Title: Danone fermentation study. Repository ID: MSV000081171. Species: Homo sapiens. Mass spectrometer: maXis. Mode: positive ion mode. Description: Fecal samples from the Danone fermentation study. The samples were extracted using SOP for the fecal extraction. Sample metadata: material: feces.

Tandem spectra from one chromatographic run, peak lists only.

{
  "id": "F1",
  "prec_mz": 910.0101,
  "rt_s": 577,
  "mz_values": [87.076, 99.117, 108.126, 115.117, 117.134, 157.182, 159.196, 175.199, 204.230, 233.263, 262.295, 291.325, 367.408, 407.454],
  "intensity_values": [2505, 3169, 1997, 4922, 9458, 5234, 2644, 7827, 3696, 10000, 4553, 3083, 2627, 1926]
}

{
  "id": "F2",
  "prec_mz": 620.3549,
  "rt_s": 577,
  "mz_values": [81.060, 117.135, 175.201, 186.192, 233.262, 247.926, 267.281, 351.361, 380.391, 389.400, 438.462, 447.464, 467.485, 505.526],
  "intensity_values": [7002, 10000, 6567, 8081, 6567, 7002, 9565, 5352, 9785, 6216, 6836, 9785, 7759, 5811]
}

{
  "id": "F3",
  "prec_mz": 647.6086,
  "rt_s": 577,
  "mz_values": [98.104, 108.128, 117.139, 173.180, 302.821, 337.170, 337.234, 338.237, 359.355, 610.621, 629.000, 644.717, 645.722, 647.610],
  "intensity_values": [243, 394, 315, 243, 283, 480, 10000, 979, 276, 302, 460, 276, 999, 2727]
}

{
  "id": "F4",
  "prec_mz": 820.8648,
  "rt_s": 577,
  "mz_values": [87.076, 99.117, 117.133, 166.187, 175.200, 764.476, 764.814, 765.491, 816.874, 817.950, 818.391, 818.884, 818.942, 820.865],
  "intensity_values": [729, 684, 798, 577, 547, 1307, 897, 760, 1117, 638, 2045, 3198, 1057, 10000]
}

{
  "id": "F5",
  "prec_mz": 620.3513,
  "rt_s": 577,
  "mz_values": [81.061, 99.118, 117.134, 175.198, 186.194, 244.258, 247.926, 380.391, 389.405, 409.424, 447.462, 467.486, 505.526, 563.593],
  "intensity_values": [6636, 6030, 10000, 5908, 9487, 6606, 8209, 5695, 6303, 7847, 9849, 8058, 7999, 5727]
}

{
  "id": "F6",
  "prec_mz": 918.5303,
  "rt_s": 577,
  "mz_values": [99.117, 117.133, 175.199, 215.226, 233.263, 244.258, 273.291, 302.323, 505.529, 563.590, 621.655, 679.720, 737.782, 795.848],
  "intensity_values": [6611, 9434, 10000, 6011, 6919, 7598, 8184, 6577, 6240, 5913, 7495, 8286, 7661, 5576]
}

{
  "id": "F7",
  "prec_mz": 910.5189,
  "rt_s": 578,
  "mz_values": [87.076, 99.115, 101.134, 108.127, 115.117, 117.135, 137.157, 157.183, 175.200, 204.231, 215.247, 233.263, 291.325, 349.396],
  "intensity_values": [2944, 2385, 3047, 2766, 5229, 7334, 2107, 6064, 10000, 4187, 2030, 4365, 5103, 2107]
}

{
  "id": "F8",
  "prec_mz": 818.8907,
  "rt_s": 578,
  "mz_values": [87.075, 99.116, 157.181, 175.200, 764.816, 765.151, 797.851, 814.846, 815.340, 815.863, 816.368, 816.871, 816.925, 818.893],
  "intensity_values": [2284, 2625, 2783, 3098, 4277, 3623, 2415, 7061, 6143, 9580, 10000, 7456, 3833, 9185]
}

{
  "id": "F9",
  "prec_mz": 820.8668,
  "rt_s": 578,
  "mz_values": [99.118, 115.120, 117.135, 157.182, 175.199, 233.264, 764.487, 764.828, 798.351, 816.885, 817.376, 818.386, 818.894, 820.864],
  "intensity_values": [915, 801, 1242, 1945, 1429, 1936, 1454, 1193, 972, 1553, 915, 3545, 4102, 10000]
}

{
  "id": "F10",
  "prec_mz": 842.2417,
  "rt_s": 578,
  "mz_values": [87.077, 99.118, 389.407, 447.465, 467.485, 612.653, 737.788, 784.171, 795.856, 838.937, 839.605, 840.241, 840.584, 842.236],
  "intensity_values": [536, 601, 526, 641, 781, 540, 596, 646, 576, 605, 526, 1246, 2727, 10000]
}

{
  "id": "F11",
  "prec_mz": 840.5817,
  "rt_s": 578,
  "mz_values": [101.133, 117.134, 175.197, 233.269, 337.236, 409.422, 438.454, 467.480, 737.782, 795.838, 836.401, 836.900, 837.400, 840.584],
  "intensity_values": [2252, 4753, 2905, 2681, 3333, 2365, 2433, 3242, 2185, 2522, 8018, 10000, 3965, 8647]
}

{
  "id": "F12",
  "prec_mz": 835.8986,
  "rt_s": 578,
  "mz_values": [87.076, 99.118, 117.134, 175.199, 438.459, 467.487, 554.583, 583.610, 621.654, 641.673, 642.192, 680.717, 737.787, 835.895],
  "intensity_values": [1917, 3486, 2979, 1558, 1459, 1854, 2139, 1656, 2040, 1434, 1409, 1693, 1471, 10000]
}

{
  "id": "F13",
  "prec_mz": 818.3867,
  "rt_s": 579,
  "mz_values": [99.117, 117.134, 157.181, 337.235, 764.817, 765.177, 765.807, 814.786, 814.858, 815.354, 815.867, 816.368, 816.874, 818.384],
  "intensity_values": [1860, 1415, 2771, 1589, 1666, 1260, 1919, 1454, 4863, 5464, 10000, 7441, 3740, 7114]
}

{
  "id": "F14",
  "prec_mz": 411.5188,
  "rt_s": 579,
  "mz_values": [83.117, 107.124, 109.142, 121.146, 133.151, 137.152, 163.169, 169.167, 175.178, 177.230, 257.285, 392.125, 409.247, 409.366],
  "intensity_values": [8423, 4604, 4211, 4868, 6577, 3816, 5527, 4211, 5923, 10000, 5396, 4604, 6313, 8813]
}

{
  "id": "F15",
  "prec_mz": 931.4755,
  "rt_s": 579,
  "mz_values": [87.076, 389.401, 447.465, 505.523, 563.593, 621.654, 679.722, 737.785, 795.843, 853.913, 928.501, 928.995, 929.521, 931.474],
  "intensity_values": [2098, 1101, 1013, 1361, 1514, 1442, 1182, 2130, 1370, 1442, 2739, 2311, 9985, 10000]
}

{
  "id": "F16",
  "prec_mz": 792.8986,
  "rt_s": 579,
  "mz_values": [87.076, 233.269, 337.224, 338.245, 365.275, 376.460, 482.490, 483.498, 623.706, 747.768, 789.852, 790.879, 791.380, 792.898],
  "intensity_values": [265, 256, 203, 208, 301, 217, 226, 217, 234, 354, 416, 482, 278, 10000]
}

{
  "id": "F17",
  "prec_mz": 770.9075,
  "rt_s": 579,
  "mz_values": [87.076, 108.127, 117.136, 560.752, 572.757, 573.759, 574.781, 590.778, 591.794, 608.793, 752.889, 753.891, 754.894, 767.891],
  "intensity_values": [4221, 2213, 3362, 1885, 5903, 2213, 1742, 10000, 3237, 2008, 8936, 7788, 1926, 1639]
}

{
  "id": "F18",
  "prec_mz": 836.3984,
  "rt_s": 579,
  "mz_values": [87.075, 99.118, 117.134, 157.181, 175.199, 438.453, 553.570, 554.576, 583.625, 584.113, 833.420, 833.931, 834.891, 836.397],
  "intensity_values": [1072, 1509, 1335, 886, 1169, 1901, 976, 1015, 950, 899, 1060, 1477, 1021, 10000]
}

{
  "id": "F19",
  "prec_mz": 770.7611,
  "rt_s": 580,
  "mz_values": [87.058, 99.099, 117.111, 250.301, 262.303, 263.306, 280.318, 572.653, 573.645, 590.660, 591.663, 752.746, 753.750, 754.757],
  "intensity_values": [885, 770, 833, 862, 10000, 1995, 1339, 1528, 1080, 7588, 2178, 7881, 3994, 1230]
}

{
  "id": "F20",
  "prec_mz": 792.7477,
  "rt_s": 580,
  "mz_values": [81.046, 87.062, 166.126, 351.317, 447.389, 482.403, 608.527, 623.573, 631.564, 747.629, 788.695, 789.585, 789.700, 792.747],
  "intensity_values": [159, 260, 147, 217, 155, 202, 256, 151, 167, 225, 283, 167, 175, 10000]
}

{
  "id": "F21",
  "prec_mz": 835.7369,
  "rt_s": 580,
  "mz_values": [87.059, 99.097, 117.113, 157.151, 175.166, 409.349, 467.396, 496.425, 554.472, 583.501, 795.693, 833.259, 833.751, 835.734],
  "intensity_values": [1937, 2771, 2725, 1974, 1724, 1603, 2123, 1492, 1752, 1566, 1992, 2966, 2559, 10000]
}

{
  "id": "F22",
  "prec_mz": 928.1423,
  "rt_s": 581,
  "mz_values": [87.042, 99.079, 117.091, 447.299, 505.337, 563.376, 679.458, 737.495, 795.552, 907.621, 908.111, 908.623, 926.165, 928.142],
  "intensity_values": [7551, 1930, 3723, 2641, 2914, 3134, 3543, 3270, 2846, 4665, 4433, 3106, 2435, 10000]
}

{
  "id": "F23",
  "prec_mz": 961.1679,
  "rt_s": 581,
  "mz_values": [186.123, 331.224, 337.104, 792.596, 793.599, 795.552, 853.577, 957.185, 958.183, 958.625, 958.699, 959.196, 959.659, 961.168],
  "intensity_values": [385, 352, 513, 1278, 887, 340, 435, 469, 1049, 547, 2182, 1450, 2963, 10000]
}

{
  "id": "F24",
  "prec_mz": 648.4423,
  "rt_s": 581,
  "mz_values": [99.081, 117.091, 175.134, 186.124, 233.173, 247.826, 337.103, 338.109, 646.109, 646.427, 646.472, 648.443],
  "intensity_values": [219, 297, 312, 306, 225, 430, 10000, 1511, 222, 297, 225, 3936]
}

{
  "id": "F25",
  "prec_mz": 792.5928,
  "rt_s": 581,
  "mz_values": [99.078, 117.091, 186.120, 438.322, 484.314, 621.415, 623.468, 707.573, 747.493, 788.561, 789.568, 790.068, 790.585, 792.596],
  "intensity_values": [453, 423, 402, 365, 438, 336, 328, 321, 321, 387, 635, 526, 387, 10000]
}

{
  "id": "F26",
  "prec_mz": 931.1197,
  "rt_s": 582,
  "mz_values": [87.043, 203.128, 447.291, 563.375, 737.501, 907.614, 908.123, 908.621, 909.123, 920.656, 928.144, 928.648, 929.159, 931.124],
  "intensity_values": [924, 230, 248, 295, 333, 688, 510, 290, 291, 235, 2964, 3344, 3059, 10000]
}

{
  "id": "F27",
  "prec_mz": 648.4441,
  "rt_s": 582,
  "mz_values": [81.027, 117.092, 247.829, 273.179, 325.221, 337.104, 338.108, 447.295, 505.333, 645.468, 646.443, 648.442],
  "intensity_values": [226, 436, 547, 344, 200, 10000, 1276, 573, 229, 210, 264, 5703]
}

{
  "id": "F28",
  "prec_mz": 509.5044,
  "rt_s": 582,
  "mz_values": [142.937, 226.219, 253.263, 254.249, 255.249, 256.253, 271.275, 281.293, 282.279, 283.282, 299.310, 310.307, 327.334, 509.504],
  "intensity_values": [6934, 937, 2864, 10000, 1566, 898, 3184, 1027, 8423, 1631, 1464, 1207, 783, 9526]
}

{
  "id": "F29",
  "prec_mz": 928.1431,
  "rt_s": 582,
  "mz_values": [87.042, 117.088, 200.121, 287.185, 389.261, 505.335, 621.411, 795.544, 907.612, 908.121, 908.619, 925.662, 926.166, 928.137],
  "intensity_values": [3210, 1704, 1246, 933, 1013, 1300, 995, 951, 2979, 2996, 1121, 3354, 2610, 10000]
}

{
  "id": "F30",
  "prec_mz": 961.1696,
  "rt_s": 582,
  "mz_values": [99.079, 117.091, 157.123, 337.102, 563.377, 679.464, 737.508, 793.593, 957.687, 958.174, 958.690, 959.191, 959.662, 961.172],
  "intensity_values": [313, 306, 339, 429, 306, 328, 504, 313, 461, 1419, 1938, 1193, 3068, 10000]
}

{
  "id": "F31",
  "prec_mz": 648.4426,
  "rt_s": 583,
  "mz_values": [115.073, 117.089, 186.126, 244.168, 247.828, 267.176, 305.876, 337.105, 338.108, 505.331, 563.375, 646.462, 646.790, 648.440],
  "intensity_values": [352, 561, 420, 401, 406, 537, 341, 7998, 1304, 523, 328, 659, 393, 10000]
}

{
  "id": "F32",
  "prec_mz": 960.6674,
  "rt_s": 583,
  "mz_values": [81.029, 117.088, 175.132, 337.104, 447.287, 679.452, 737.503, 853.587, 957.669, 957.995, 958.194, 958.311, 958.694, 960.667],
  "intensity_values": [206, 316, 310, 238, 202, 303, 269, 232, 438, 204, 925, 215, 1758, 10000]
}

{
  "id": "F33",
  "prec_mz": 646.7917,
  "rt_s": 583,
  "mz_values": [117.090, 175.131, 215.146, 244.165, 267.177, 337.105, 380.751, 389.254, 438.800, 447.290, 467.312, 563.382, 608.416, 646.789],
  "intensity_values": [3018, 1259, 1003, 946, 1685, 10000, 956, 1637, 937, 946, 1202, 1240, 1135, 1580]
}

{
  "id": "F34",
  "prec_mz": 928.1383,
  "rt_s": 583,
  "mz_values": [87.042, 200.122, 313.202, 505.319, 564.375, 679.470, 907.614, 908.106, 908.624, 909.124, 924.645, 925.654, 926.168, 928.148],
  "intensity_values": [9863, 1946, 1203, 1378, 1189, 1554, 4082, 3352, 1554, 2122, 1514, 2148, 2568, 10000]
}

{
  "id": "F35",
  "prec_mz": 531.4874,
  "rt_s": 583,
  "mz_values": [105.034, 117.063, 147.124, 161.078, 253.049, 274.799, 282.280, 364.989, 455.270, 487.311, 488.111, 529.256, 529.409, 531.490],
  "intensity_values": [322, 368, 460, 644, 338, 383, 736, 368, 353, 399, 353, 414, 936, 10000]
}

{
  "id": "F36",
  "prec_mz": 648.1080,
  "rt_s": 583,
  "mz_values": [81.030, 117.091, 175.132, 186.123, 215.143, 247.831, 267.174, 305.874, 337.105, 338.108, 505.336, 621.418, 646.432, 648.109],
  "intensity_values": [498, 865, 384, 496, 408, 433, 345, 364, 5965, 700, 399, 367, 410, 10000]
}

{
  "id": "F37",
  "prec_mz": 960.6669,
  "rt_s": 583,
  "mz_values": [389.249, 447.299, 563.382, 621.421, 679.458, 680.462, 737.498, 795.546, 853.604, 957.180, 957.670, 958.193, 958.692, 960.666],
  "intensity_values": [201, 235, 298, 347, 265, 201, 276, 318, 219, 425, 235, 1003, 871, 10000]
}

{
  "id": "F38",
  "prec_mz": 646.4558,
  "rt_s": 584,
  "mz_values": [99.080, 117.089, 157.121, 186.127, 215.147, 244.167, 247.832, 337.105, 389.261, 438.289, 447.293, 467.812, 608.419, 621.426],
  "intensity_values": [2494, 3191, 1631, 2576, 1608, 2600, 1880, 10000, 1620, 1951, 1501, 1383, 2140, 1406]
}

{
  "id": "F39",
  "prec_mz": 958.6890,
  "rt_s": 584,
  "mz_values": [117.088, 233.173, 447.292, 563.376, 621.413, 679.464, 737.501, 738.500, 795.547, 853.584, 955.698, 956.738, 957.178, 958.687],
  "intensity_values": [2916, 2006, 2394, 2577, 1313, 1908, 1823, 1301, 1252, 1336, 1422, 1264, 2077, 10000]
}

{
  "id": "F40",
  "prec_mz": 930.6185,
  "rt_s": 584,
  "mz_values": [87.043, 117.090, 175.131, 563.368, 878.609, 879.111, 907.614, 908.120, 908.623, 909.131, 927.656, 928.142, 928.643, 930.621],
  "intensity_values": [953, 254, 242, 257, 316, 369, 927, 891, 1148, 327, 230, 2490, 3547, 10000]
}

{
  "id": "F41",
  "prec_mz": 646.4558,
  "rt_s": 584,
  "mz_values": [99.079, 117.090, 175.129, 186.122, 215.144, 244.166, 247.830, 267.178, 305.870, 325.217, 337.104, 447.294, 563.376, 621.412],
  "intensity_values": [1971, 4333, 2771, 4282, 2834, 2258, 3972, 3491, 2484, 2607, 10000, 2023, 2803, 2053]
}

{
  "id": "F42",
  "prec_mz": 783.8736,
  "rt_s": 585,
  "mz_values": [81.029, 101.095, 117.091, 247.827, 305.876, 389.251, 409.269, 525.857, 780.547, 781.209, 781.543, 781.883, 782.223, 783.874],
  "intensity_values": [818, 733, 715, 454, 460, 684, 545, 642, 691, 1399, 1872, 1563, 3259, 10000]
}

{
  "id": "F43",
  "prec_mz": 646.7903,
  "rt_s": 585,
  "mz_values": [117.089, 186.124, 244.166, 247.830, 273.186, 305.867, 306.203, 325.221, 337.104, 389.251, 409.266, 505.334, 621.415, 646.791],
  "intensity_values": [4175, 3101, 2673, 2330, 2448, 2163, 2238, 2389, 10000, 2690, 2238, 2507, 2656, 2339]
}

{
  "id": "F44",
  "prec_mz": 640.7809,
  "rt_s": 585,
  "mz_values": [81.029, 99.078, 115.074, 117.090, 175.134, 233.176, 244.168, 267.177, 380.250, 389.250, 447.295, 505.332, 638.090, 638.431],
  "intensity_values": [4639, 4697, 7207, 6455, 7520, 5474, 4871, 5215, 5015, 4495, 10000, 5708, 5879, 7666]
}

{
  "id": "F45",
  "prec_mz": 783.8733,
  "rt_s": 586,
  "mz_values": [81.029, 87.042, 101.096, 117.093, 175.130, 233.174, 525.347, 737.515, 780.564, 781.208, 781.540, 781.887, 782.222, 783.876],
  "intensity_values": [574, 672, 887, 657, 805, 482, 539, 503, 503, 595, 1179, 1544, 1390, 10000]
}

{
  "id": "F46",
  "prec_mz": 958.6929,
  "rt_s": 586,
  "mz_values": [117.090, 175.132, 447.295, 563.375, 621.408, 679.459, 737.506, 795.538, 853.580, 911.637, 956.215, 956.716, 957.179, 958.692],
  "intensity_values": [1049, 914, 690, 868, 760, 1240, 1249, 824, 941, 740, 1100, 751, 958, 10000]
}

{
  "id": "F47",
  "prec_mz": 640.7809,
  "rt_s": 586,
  "mz_values": [81.030, 117.089, 175.132, 247.831, 267.180, 389.250, 409.266, 438.286, 447.295, 448.292, 467.313, 505.337, 638.095, 638.428],
  "intensity_values": [8926, 8809, 10000, 8052, 6162, 9912, 9043, 5205, 8022, 4912, 5845, 7095, 5581, 7065]
}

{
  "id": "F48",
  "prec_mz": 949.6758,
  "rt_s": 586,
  "mz_values": [99.079, 115.075, 117.090, 175.133, 233.176, 273.185, 302.209, 563.380, 679.464, 737.503, 853.585, 945.644, 946.151, 946.644],
  "intensity_values": [3210, 3601, 8154, 5850, 3809, 3943, 3174, 3442, 3198, 3442, 2979, 6079, 10000, 5239]
}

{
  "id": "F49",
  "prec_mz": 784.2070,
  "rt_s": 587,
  "mz_values": [87.044, 175.131, 267.175, 467.318, 505.331, 583.884, 621.417, 738.503, 781.210, 781.528, 781.879, 782.224, 782.551, 784.208],
  "intensity_values": [978, 1042, 855, 662, 643, 984, 721, 701, 1338, 1615, 1717, 3262, 2714, 10000]
}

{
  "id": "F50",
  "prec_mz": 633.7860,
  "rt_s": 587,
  "mz_values": [87.042, 99.079, 108.084, 117.091, 137.107, 175.130, 186.125, 196.137, 233.173, 272.177, 447.303, 621.413, 631.396, 631.494],
  "intensity_values": [2844, 4536, 5044, 10000, 3748, 5747, 3352, 3296, 2732, 2479, 3689, 2817, 3972, 2507]
}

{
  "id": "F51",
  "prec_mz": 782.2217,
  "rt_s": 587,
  "mz_values": [87.043, 101.094, 200.120, 233.174, 438.781, 496.833, 563.377, 621.411, 776.544, 779.530, 779.876, 780.241, 780.560, 782.223],
  "intensity_values": [4317, 2440, 1924, 2628, 2604, 2535, 2182, 2182, 2230, 4481, 2745, 2840, 2464, 10000]
}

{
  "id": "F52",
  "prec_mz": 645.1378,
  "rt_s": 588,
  "mz_values": [81.029, 117.090, 186.122, 215.144, 247.829, 267.175, 305.872, 331.222, 389.253, 438.285, 447.290, 505.338, 563.375, 621.415],
  "intensity_values": [6665, 10000, 6729, 9438, 9033, 9961, 7168, 5776, 7056, 5762, 8047, 7031, 6338, 7119]
}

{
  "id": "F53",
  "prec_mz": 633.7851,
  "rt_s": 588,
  "mz_values": [101.097, 108.084, 117.089, 157.121, 175.133, 215.146, 244.161, 302.209, 447.296, 505.336, 563.390, 621.411, 631.401, 631.482],
  "intensity_values": [3975, 4519, 9009, 3750, 10000, 4680, 4263, 3333, 4070, 3174, 4456, 3333, 5991, 4070]
}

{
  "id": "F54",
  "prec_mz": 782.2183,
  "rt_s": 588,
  "mz_values": [87.043, 99.079, 117.091, 175.132, 233.172, 258.168, 363.909, 438.283, 467.812, 621.421, 679.460, 779.515, 780.626, 782.215],
  "intensity_values": [3635, 3269, 2827, 2480, 2019, 2058, 2327, 2058, 2595, 2096, 3230, 2173, 2058, 10000]
}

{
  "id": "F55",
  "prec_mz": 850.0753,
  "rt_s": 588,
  "mz_values": [117.089, 677.522, 678.512, 826.567, 827.073, 846.249, 846.575, 846.901, 847.094, 847.256, 847.598, 847.907, 848.100, 850.076],
  "intensity_values": [564, 484, 1110, 949, 752, 519, 985, 707, 2972, 528, 4316, 573, 1182, 10000]
}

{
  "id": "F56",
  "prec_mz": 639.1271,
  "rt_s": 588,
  "mz_values": [81.029, 99.081, 117.090, 175.132, 186.123, 247.832, 267.178, 409.264, 438.285, 447.296, 467.308, 496.328, 621.425, 637.437],
  "intensity_values": [5864, 4543, 10000, 5669, 4700, 7012, 7144, 5127, 5146, 7319, 6099, 5205, 4331, 5454]
}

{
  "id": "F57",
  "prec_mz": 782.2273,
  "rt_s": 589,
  "mz_values": [81.029, 87.044, 117.089, 233.176, 325.219, 467.311, 554.377, 583.897, 621.414, 679.464, 779.531, 780.233, 780.567, 782.224],
  "intensity_values": [2775, 2447, 2283, 2546, 2364, 2364, 2233, 2265, 2216, 3284, 2430, 2790, 4598, 10000]
}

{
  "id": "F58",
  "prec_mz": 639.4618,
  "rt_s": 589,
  "mz_values": [81.030, 117.090, 247.829, 248.166, 267.177, 273.187, 380.246, 389.249, 409.266, 438.289, 447.290, 467.311, 496.330, 563.377],
  "intensity_values": [5425, 5527, 6123, 6084, 10000, 5649, 5054, 4824, 4702, 7095, 5073, 6104, 5259, 5425]
}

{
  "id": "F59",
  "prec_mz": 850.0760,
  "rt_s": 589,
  "mz_values": [101.068, 142.937, 146.004, 157.122, 175.133, 365.135, 678.510, 826.581, 846.602, 847.022, 847.092, 847.602, 848.090, 850.078],
  "intensity_values": [827, 1052, 497, 682, 467, 1061, 1032, 740, 633, 545, 2250, 2940, 1519, 10000]
}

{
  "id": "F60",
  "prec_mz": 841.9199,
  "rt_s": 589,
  "mz_values": [99.078, 117.089, 157.121, 525.354, 677.524, 679.458, 783.532, 783.873, 784.214, 795.538, 839.608, 839.935, 840.268, 841.919],
  "intensity_values": [661, 832, 746, 726, 552, 501, 835, 607, 1026, 491, 521, 1271, 2833, 10000]
}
